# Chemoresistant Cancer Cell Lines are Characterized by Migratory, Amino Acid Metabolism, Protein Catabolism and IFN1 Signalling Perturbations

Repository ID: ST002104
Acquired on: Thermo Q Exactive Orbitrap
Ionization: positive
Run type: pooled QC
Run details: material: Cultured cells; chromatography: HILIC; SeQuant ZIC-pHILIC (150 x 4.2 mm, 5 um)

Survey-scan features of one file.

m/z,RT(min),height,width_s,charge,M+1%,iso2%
90.055,14.41,1.6e7,5,-,-,-
136.048,14.44,1.6e7,14,-,-,-
292.876,14.44,1.1e7,18,-,-,-
226.905,14.45,1.4e7,20,-,-,-
190.071,14.45,5.7e6,15,-,-,-
132.058,14.47,2.3e7,4,-,-,-
132.094,14.47,2.0e7,6,-,-,-
270.894,14.47,6.8e6,22,-,-,-
701.493,14.48,1.2e7,65,1,45,14
132.038,14.48,7.3e6,9,-,-,-
129.066,14.54,1.7e8,10,1,6,-
249.157,14.56,6.7e6,58,1,13,-
120.066,14.57,1.6e8,10,1,4,1
203.053,14.57,1.1e8,29,1,7,1
156.077,14.57,9.5e7,13,1,7,-
475.325,14.57,2.7e7,85,-,-,-
234.077,14.57,2.4e7,15,1,10,-
164.029,14.57,2.0e7,14,1,7,-
102.055,14.57,1.2e7,10,-,-,-
308.091,14.59,1.2e8,14,-,-,-
330.073,14.59,4.2e7,15,-,-,-
178.059,14.59,1.6e7,12,1,7,-
244.079,14.59,6.8e6,26,-,-,-
221.988,14.60,8.5e6,14,-,-,-
374.036,14.62,1.4e7,15,1,15,6
352.055,14.63,1.8e7,14,1,15,-
309.094,14.65,1.5e7,14,-,-,-
431.995,14.65,6.5e6,12,1,16,43
90.055,14.68,7.8e7,12,1,4,1
386.118,14.68,1.3e7,14,1,14,-
184.100,14.68,9.9e6,18,-,-,-
230.096,14.68,6.0e6,14,1,14,-
206.055,14.69,2.8e8,17,1,6,-
184.042,14.71,1.0e7,17,-,-,-
184.051,14.71,8.7e6,18,-,-,-
184.087,14.71,7.9e6,11,-,-,-
125.000,14.71,6.9e6,21,-,-,-
367.139,14.72,1.1e7,15,1,11,-
185.070,14.72,5.8e6,13,-,-,-
184.073,14.74,2.2e9,20,1,5,1
264.014,14.74,6.5e6,15,-,-,-
146.092,14.77,5.9e7,12,1,8,-
184.087,14.84,7.6e6,5,-,-,-
212.095,14.86,2.5e7,38,-,-,-
376.928,14.92,8.8e6,23,-,-,-
476.329,14.92,7.4e6,91,-,-,-
494.843,14.94,6.7e6,21,-,-,-
147.092,14.95,6.0e6,5,-,-,-
318.970,14.97,1.4e7,24,1,11,65
378.925,14.97,8.1e6,21,-,-,-
147.076,14.98,1.2e9,14,1,6,1
130.050,14.98,4.8e8,15,1,6,1
191.040,14.98,4.3e7,15,-,-,-
176.055,14.98,3.1e7,11,1,7,-
230.186,14.98,1.8e7,9,1,11,-
134.045,14.98,8.8e6,11,-,-,-
198.037,15.00,3.0e7,12,1,6,-
306.957,15.00,8.5e6,14,-,-,-
308.954,15.00,6.0e6,13,-,-,-
158.045,15.00,6.0e6,13,-,-,-
248.999,15.01,1.3e7,14,-,-,-
101.071,15.01,8.8e6,14,1,7,-
147.064,15.01,7.2e6,15,-,-,-
151.048,15.01,5.6e6,10,-,-,-
169.058,15.03,8.0e7,12,1,6,-
148.073,15.03,1.0e7,11,-,-,-
192.024,15.06,3.0e7,12,1,6,-
102.055,15.06,9.3e6,14,-,-,-
271.965,15.07,2.4e7,11,1,5,32
329.923,15.07,8.0e6,12,-,-,-
331.920,15.07,5.8e6,11,-,-,-
148.060,15.09,2.1e8,12,1,6,1
214.006,15.09,2.0e7,11,1,7,-
249.983,15.09,1.2e7,11,1,5,34
118.086,15.09,7.4e6,26,-,-,-
447.838,15.09,5.8e6,13,-,-,-
90.055,15.15,2.7e7,13,1,4,2
162.076,15.15,2.0e7,11,1,7,-
104.071,15.18,8.2e6,14,1,6,-
146.118,15.21,9.3e6,14,-,-,-
212.043,15.21,6.9e6,10,-,-,-
130.159,15.27,1.2e7,10,1,10,-
168.946,15.28,9.3e6,18,-,-,-
226.905,15.28,7.7e6,18,-,-,-
284.863,15.28,6.9e6,17,-,-,-
397.165,15.31,1.2e7,7,1,19,-
246.868,15.33,7.0e6,21,-,-,-
265.112,15.38,8.6e7,5,1,13,4
122.071,15.38,2.7e7,5,1,6,-
144.048,15.38,1.0e7,5,1,7,-
139.098,15.38,7.7e6,5,1,7,-
140.082,15.38,7.0e6,5,-,-,-
294.816,15.38,6.2e6,33,-,-,-
285.241,15.39,2.0e7,5,2,37,-
104.107,15.41,3.7e8,4,1,6,-
131.118,15.41,3.1e7,5,1,7,-
434.691,15.42,8.0e6,15,-,-,-
490.652,15.44,9.5e6,16,-,-,-
200.859,15.45,1.1e7,17,-,-,-
376.732,15.45,5.8e6,15,-,-,-
138.907,15.47,3.4e7,18,-,-,-
198.862,15.47,3.3e7,17,-,-,-
314.779,15.47,3.0e7,15,-,-,-
256.821,15.47,2.7e7,15,-,-,-
140.904,15.47,2.3e7,20,-,-,-
254.824,15.47,2.1e7,15,-,-,-
316.776,15.47,1.9e7,16,-,-,-
258.818,15.47,1.3e7,15,-,-,-
370.741,15.47,9.1e6,15,-,-,-
196.865,15.48,3.4e7,16,-,-,-
312.782,15.48,1.8e7,15,-,-,-
374.735,15.48,1.3e7,15,-,-,-
430.696,15.50,1.5e7,16,-,-,-
318.773,15.50,6.2e6,15,-,-,-
372.738,15.51,1.6e7,15,-,-,-
428.699,15.51,6.9e6,15,-,-,-
432.694,15.53,1.4e7,15,-,-,-
488.655,15.53,8.1e6,16,-,-,-
492.650,15.54,6.2e6,15,-,-,-
340.259,15.57,1.2e7,7,2,44,-
184.073,15.59,1.4e7,8,-,-,-
236.858,15.59,1.2e7,36,-,-,-
296.813,15.59,8.1e6,34,-,-,-
178.899,15.60,1.7e7,36,-,-,-
180.896,15.60,1.1e7,36,-,-,-
238.855,15.60,1.1e7,37,-,-,-
120.940,15.62,1.3e7,37,-,-,-
302.829,15.62,1.1e7,7,-,-,-
304.826,15.62,1.0e7,8,-,-,-
246.868,15.62,8.2e6,8,-,-,-
186.912,15.63,1.6e7,8,-,-,-
244.871,15.63,1.4e7,7,-,-,-
284.863,15.63,1.0e7,6,-,-,-
249.157,15.63,6.9e6,38,1,13,-
328.853,15.63,6.2e6,6,-,-,-
148.004,15.63,6.2e6,10,-,-,-
286.860,15.63,6.1e6,6,-,-,-
169.986,15.65,8.3e6,12,-,-,-
350.835,15.65,8.0e6,6,-,-,-
292.876,15.66,2.2e7,6,1,3,33
226.905,15.66,2.0e7,7,-,-,-
270.894,15.66,1.2e7,6,-,-,-
332.869,15.66,8.9e6,6,-,-,-
354.877,15.66,8.7e6,7,-,-,-
228.902,15.66,6.3e6,7,-,-,-
500.860,15.68,9.8e6,7,1,7,35
398.840,15.68,6.6e6,6,-,-,-
522.842,15.68,6.3e6,6,-,-,-
584.842,15.68,6.0e6,6,1,9,35
438.859,15.68,5.9e6,7,-,-,-
331.932,15.74,6.3e6,9,-,-,-
118.061,15.79,2.0e7,12,1,3,-
701.493,15.79,7.0e6,70,-,-,-
168.946,15.80,9.6e7,47,-,-,-
106.972,15.83,1.0e7,54,-,-,-
380.875,15.88,1.9e7,34,-,-,-
800.811,15.88,1.8e7,30,-,-,-
968.776,15.88,8.5e6,28,-,-,-
128.954,15.89,3.7e8,52,-,-,-
234.918,15.89,9.1e7,45,-,-,-
274.910,15.89,5.6e7,39,1,3,2
318.900,15.89,4.5e7,39,-,-,-
340.882,15.89,3.4e7,37,-,-,-
402.882,15.89,2.1e7,34,-,-,-
716.829,15.89,1.9e7,32,1,11,7
252.928,15.89,1.7e7,45,-,-,-
446.845,15.89,1.5e7,33,1,6,-
570.847,15.89,1.1e7,34,-,-,-
654.829,15.89,9.5e6,33,-,-,-
946.794,15.89,8.2e6,29,1,16,15
526.884,15.91,3.8e7,37,-,-,-
610.865,15.91,2.0e7,33,-,-,-
778.829,15.91,1.5e7,34,1,12,-
1220.725,15.91,6.5e6,27,-,-,-
464.883,15.92,2.0e7,38,-,-,-
212.936,15.92,1.4e7,47,-,-,-
738.811,15.92,7.4e6,28,-,-,-
380.900,15.94,3.6e7,41,1,5,-
548.866,15.94,2.4e7,34,1,8,-
486.866,15.94,1.5e7,34,-,-,-
274.935,15.94,1.2e7,47,1,5,-
424.864,15.94,1.1e7,34,-,-,-
1136.742,15.94,8.2e6,28,-,-,-
508.847,15.94,5.6e6,32,-,-,-
884.794,15.95,1.4e7,29,1,18,-
296.918,15.97,4.3e7,44,-,-,-
358.918,15.97,1.8e7,43,1,6,-
442.901,15.97,1.2e7,38,-,-,-
632.847,15.98,2.1e7,34,-,-,-
694.847,15.98,1.9e7,35,-,-,-
862.812,15.98,8.5e6,31,-,-,-
1052.760,15.98,8.0e6,27,-,-,-
1114.760,15.98,6.4e6,31,-,-,-
1030.777,16.00,7.8e6,31,-,-,-
362.241,16.07,6.0e6,56,-,-,-
266.897,16.22,5.6e6,17,-,-,-
186.912,16.25,1.3e7,17,-,-,-
164.930,16.27,1.8e7,21,-,-,-
142.948,16.27,1.5e7,21,-,-,-
226.904,16.27,9.4e6,17,-,-,-
351.250,16.33,2.1e7,60,-,-,-
259.025,16.39,5.9e6,51,1,14,55
351.752,16.41,9.4e6,60,-,-,-
156.077,16.66,6.9e7,101,1,7,1
223.075,16.92,9.0e6,14,1,9,5
337.172,16.94,1.0e7,14,1,15,-
234.077,17.12,2.3e7,32,-,-,-
327.080,17.17,2.3e7,11,1,13,3
148.060,17.17,9.0e6,12,1,7,-
305.098,17.18,8.4e7,11,1,13,3
184.073,17.18,2.2e7,43,1,6,-
242.642,17.18,9.6e6,18,2,26,-
203.053,17.20,4.3e7,14,1,6,1
212.095,17.27,9.6e7,43,1,8,4
307.083,17.27,2.8e7,14,2,27,-
308.091,17.27,6.1e6,64,1,16,-
613.159,17.29,2.0e7,15,-,-,-
219.027,17.35,7.7e6,16,1,10,-
679.511,17.46,1.0e7,262,-,-,-
227.175,17.55,4.4e7,295,-,-,-
250.051,17.55,2.2e7,43,-,-,-
322.847,17.55,1.2e7,229,-,-,-
194.102,17.76,1.7e7,59,-,-,-
304.161,17.76,7.7e6,13,1,17,-
326.844,17.76,7.1e6,220,-,-,-
160.901,17.82,6.6e6,72,-,-,-
138.074,18.04,3.0e7,153,-,-,-
176.875,18.23,5.1e7,53,1,2,-
178.873,18.28,1.1e7,51,-,-,-
94.930,18.29,2.2e7,58,-,-,-
137.071,18.37,3.8e8,154,-,-,-
233.915,18.37,6.7e7,266,-,-,-
235.913,18.37,6.1e7,267,-,-,-
491.300,18.37,7.0e6,81,1,29,-
359.237,18.37,6.9e6,61,2,40,-
237.911,18.55,1.4e7,267,-,-,-
230.990,18.73,6.0e6,14,-,-,-
324.845,18.87,1.7e7,219,-,-,-
145.985,19.01,1.2e7,308,-,-,-
453.344,19.10,4.1e7,295,1,28,-
470.370,19.10,9.5e6,262,-,-,-
146.980,19.25,1.3e8,317,1,4,-
144.982,19.28,2.8e8,318,-,-,-
103.955,19.33,1.4e7,316,1,4,49
341.262,19.47,8.8e6,280,-,-,-
340.259,19.56,8.3e7,291,-,-,-
373.233,19.56,1.1e7,216,-,-,-
340.761,20.02,3.6e7,281,-,-,-
118.086,20.06,6.9e6,338,-,-,-
360.032,20.19,3.0e7,9,1,15,10
681.101,20.20,6.4e6,7,1,32,15
322.077,20.22,1.5e8,7,1,12,3
212.095,20.22,1.1e8,18,1,7,1
665.128,20.22,2.9e7,6,1,25,7
367.134,20.22,8.8e6,7,1,16,4
344.058,20.23,3.7e7,8,1,14,3
308.091,20.25,1.5e7,11,1,13,5
234.077,20.31,5.8e6,10,1,9,-
175.144,20.43,1.2e7,17,1,9,-
203.150,20.59,5.3e7,16,-,-,-
189.160,20.78,3.7e7,13,1,10,1
133.097,21.14,7.2e7,14,1,5,-
246.181,21.15,3.8e7,12,1,12,2
116.071,21.15,3.3e7,14,-,-,-
115.087,21.15,8.5e6,14,1,7,-
161.129,21.38,8.8e6,13,1,9,-
293.218,21.84,7.0e6,13,1,12,2
169.095,21.84,5.8e6,21,1,6,-
147.113,21.85,2.3e8,16,1,7,-
130.086,21.85,4.7e7,16,1,7,-
219.109,23.09,7.5e6,23,1,9,-
175.119,23.14,4.9e8,26,1,6,-
185.127,23.14,7.6e6,27,-,-,-
176.116,23.14,5.8e6,24,-,-,-
413.778,27.02,6.2e6,30,-,-,-
212.095,27.05,1.7e8,186,1,8,4
130.967,27.05,1.9e7,8,1,3,47
237.911,27.05,6.5e6,14,-,-,-
308.091,27.07,1.8e7,11,1,13,5
288.253,27.17,1.1e7,24,1,18,-
276.196,27.17,1.1e7,26,-,-,-
340.259,27.27,2.9e8,44,2,41,-
453.343,27.42,5.8e8,34,-,-,-
227.175,27.42,2.7e8,40,-,-,-
453.845,27.42,1.2e7,38,-,-,-
472.376,27.42,1.0e7,32,-,-,-
228.179,27.46,3.5e7,38,1,9,-
679.511,27.48,2.4e8,32,1,43,10
470.370,27.48,2.2e8,32,1,30,-
454.347,27.48,1.7e8,32,1,15,2
696.537,27.48,6.3e7,31,1,43,-
498.401,27.48,6.0e6,35,-,-,-
475.325,27.49,6.4e6,25,-,-,-
698.543,27.55,8.0e6,31,-,-,-
701.493,27.58,1.2e7,24,-,-,-
145.004,28.33,5.6e6,5,-,-,-
144.966,28.56,5.8e6,7,-,-,-
330.123,28.63,7.9e6,69,1,19,48
144.975,28.65,6.9e6,13,-,-,-
145.005,28.65,5.7e6,18,-,-,-
144.962,28.70,8.9e6,6,-,-,-
145.001,28.71,9.4e6,5,-,-,-
105.954,28.76,3.8e7,110,-,-,-
144.998,28.76,8.9e6,15,-,-,-
144.963,28.76,5.9e6,13,-,-,-
147.983,28.85,3.2e7,117,-,-,-
144.970,28.85,9.7e6,79,-,-,-
103.955,28.89,7.9e7,114,-,-,-
145.004,28.91,8.5e6,5,-,-,-
144.987,28.94,2.7e7,83,-,-,-
146.985,28.94,8.5e6,76,-,-,-
145.979,28.95,1.3e7,98,-,-,-
147.977,28.97,6.4e6,93,-,-,-
145.985,29.00,7.0e7,114,1,11,-
144.991,29.03,1.7e7,111,-,-,-
475.325,29.05,5.9e6,71,-,-,-
144.994,29.06,1.5e7,114,-,-,-
145.001,29.06,1.1e7,18,-,-,-
123.964,29.06,6.6e6,77,-,-,-
244.878,29.06,6.4e6,102,-,-,-
144.966,29.08,7.7e6,17,-,-,-
242.880,29.08,6.0e6,74,-,-,-
146.992,29.08,6.0e6,110,-,-,-
121.966,29.09,1.5e7,98,-,-,-
144.960,29.15,8.3e6,12,-,-,-
145.001,29.61,6.9e6,13,-,-,-
145.004,30.11,6.1e6,7,-,-,-
145.001,30.53,6.1e6,12,-,-,-
